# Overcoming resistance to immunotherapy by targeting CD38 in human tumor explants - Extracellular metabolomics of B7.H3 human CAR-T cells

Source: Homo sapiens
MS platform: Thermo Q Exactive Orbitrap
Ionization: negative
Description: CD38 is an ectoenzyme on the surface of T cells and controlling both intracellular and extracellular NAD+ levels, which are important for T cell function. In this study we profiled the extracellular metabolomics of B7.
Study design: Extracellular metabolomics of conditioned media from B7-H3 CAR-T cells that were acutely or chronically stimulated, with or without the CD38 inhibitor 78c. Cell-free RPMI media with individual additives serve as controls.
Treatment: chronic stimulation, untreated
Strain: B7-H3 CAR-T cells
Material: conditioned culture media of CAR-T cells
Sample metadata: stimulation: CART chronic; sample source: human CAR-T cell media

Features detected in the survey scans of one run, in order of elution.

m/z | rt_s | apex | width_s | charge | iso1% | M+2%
309.080 | 571 | 9.7e5 | 23 | - | - | -
123.902 | 571 | 4.0e5 | 46 | - | - | -
275.021 | 571 | 3.5e5 | 18 | - | - | -
169.002 | 571 | 2.4e5 | 9 | - | - | -
349.041 | 572 | 8.7e5 | 18 | 1 | 29 | -
337.077 | 572 | 4.8e5 | 10 | - | - | -
340.125 | 572 | 4.6e5 | 8 | - | - | -
197.006 | 572 | 4.5e5 | 11 | - | - | -
577.233 | 572 | 4.3e5 | 22 | 3 | 100 | -
443.078 | 572 | 3.2e5 | 14 | - | - | -
346.137 | 572 | 2.8e5 | 12 | - | - | -
175.088 | 573 | 3.0e5 | 9 | - | - | -
226.035 | 573 | 2.3e5 | 8 | - | - | -
261.072 | 574 | 1.1e6 | 15 | - | - | -
100.985 | 575 | 8.1e5 | 75 | - | - | -
166.054 | 575 | 7.5e5 | 73 | - | - | -
866.357 | 575 | 6.3e5 | 20 | 2 | 80 | -
201.099 | 575 | 3.7e5 | 14 | - | - | -
247.081 | 577 | 2.9e5 | 9 | - | - | -
385.062 | 578 | 3.5e5 | 14 | - | - | -
193.035 | 579 | 7.5e5 | 20 | - | - | -
337.041 | 580 | 2.2e6 | 29 | 1 | 13 | -
265.082 | 580 | 2.0e6 | 13 | - | - | -
324.093 | 580 | 1.2e6 | 10 | 1 | 13 | -
177.040 | 580 | 5.2e5 | 22 | - | - | -
258.920 | 580 | 3.7e5 | 50 | - | - | -
130.087 | 581 | 2.7e6 | 28 | - | - | -
127.999 | 581 | 9.1e5 | 18 | - | - | -
198.954 | 581 | 6.5e5 | 59 | - | - | -
108.045 | 581 | 6.1e5 | 123 | - | - | -
279.035 | 581 | 5.0e5 | 12 | - | - | -
243.062 | 581 | 4.7e5 | 14 | - | - | -
258.070 | 581 | 3.4e5 | 7 | - | - | -
220.028 | 582 | 1.6e6 | 14 | - | - | -
364.057 | 582 | 5.6e5 | 15 | - | - | -
291.071 | 582 | 4.1e5 | 12 | - | - | -
343.030 | 582 | 2.7e5 | 23 | - | - | -
183.029 | 582 | 2.6e5 | 12 | - | - | -
272.086 | 582 | 2.4e5 | 7 | - | - | -
219.050 | 584 | 2.4e6 | 12 | 1 | 8 | -
146.017 | 584 | 1.6e6 | 14 | 1 | 18 | -
201.040 | 584 | 1.3e6 | 18 | 1 | 11 | -
231.059 | 584 | 1.2e6 | 6 | - | - | -
257.033 | 584 | 8.2e5 | 12 | - | - | -
251.040 | 584 | 7.4e5 | 25 | - | - | -
236.987 | 584 | 7.2e5 | 15 | - | - | -
175.061 | 584 | 6.9e5 | 9 | - | - | -
285.986 | 584 | 6.3e5 | 8 | - | - | -
284.098 | 584 | 5.6e5 | 8 | - | - | -
208.009 | 584 | 4.8e5 | 9 | - | - | -
364.985 | 584 | 4.0e5 | 12 | - | - | -
332.975 | 584 | 4.0e5 | 12 | - | - | -
204.051 | 584 | 4.0e5 | 10 | - | - | -
200.056 | 584 | 3.1e5 | 14 | - | - | -
208.934 | 584 | 2.5e5 | 9 | - | - | -
289.067 | 584 | 2.5e5 | 20 | - | - | -
303.996 | 584 | 2.5e5 | 9 | - | - | -
442.961 | 584 | 2.4e5 | 9 | - | - | -
323.061 | 585 | 2.4e6 | 23 | 1 | 15 | -
365.053 | 585 | 2.3e6 | 15 | 1 | 13 | -
190.035 | 585 | 1.3e6 | 24 | - | - | -
243.014 | 585 | 1.2e6 | 12 | 1 | 11 | -
203.019 | 585 | 1.1e6 | 13 | - | - | -
382.100 | 585 | 7.3e5 | 9 | 1 | 17 | -
248.041 | 585 | 5.7e5 | 8 | - | - | -
144.028 | 585 | 3.7e5 | 10 | - | - | -
266.998 | 585 | 3.7e5 | 15 | - | - | -
194.905 | 585 | 3.5e5 | 13 | - | - | -
288.053 | 585 | 3.1e5 | 10 | - | - | -
148.061 | 585 | 2.8e5 | 12 | - | - | -
278.068 | 585 | 2.6e5 | 10 | - | - | -
284.989 | 585 | 2.5e5 | 6 | - | - | -
216.067 | 585 | 2.5e5 | 6 | - | - | -
222.991 | 585 | 2.4e5 | 13 | - | - | -
246.042 | 586 | 2.6e6 | 9 | - | - | -
108.042 | 586 | 1.0e6 | 10 | - | - | -
217.063 | 586 | 1.0e6 | 7 | - | - | -
273.070 | 586 | 8.1e5 | 7 | - | - | -
391.088 | 586 | 7.5e5 | 18 | - | - | -
245.046 | 586 | 6.6e5 | 9 | - | - | -
159.041 | 586 | 5.2e5 | 23 | - | - | -
77.028 | 586 | 4.8e5 | 10 | - | - | -
234.061 | 586 | 4.4e5 | 9 | - | - | -
295.052 | 586 | 3.0e5 | 5 | - | - | -
185.009 | 586 | 2.9e5 | 24 | - | - | -
275.056 | 586 | 2.8e5 | 7 | - | - | -
351.037 | 586 | 2.7e5 | 15 | - | - | -
264.053 | 586 | 2.6e5 | 8 | - | - | -
233.030 | 586 | 2.6e5 | 47 | - | - | -
295.093 | 586 | 2.5e5 | 15 | - | - | -
305.051 | 587 | 1.7e6 | 21 | 1 | 15 | -
304.048 | 587 | 1.5e6 | 9 | - | - | -
390.981 | 587 | 1.1e6 | 56 | - | - | -
276.053 | 587 | 1.0e6 | 8 | - | - | -
321.046 | 587 | 9.5e5 | 21 | - | - | -
215.019 | 587 | 6.3e5 | 20 | - | - | -
314.965 | 587 | 6.2e5 | 22 | - | - | -
344.975 | 587 | 5.9e5 | 13 | - | - | -
153.019 | 587 | 5.7e5 | 25 | - | - | -
152.002 | 587 | 5.1e5 | 12 | - | - | -
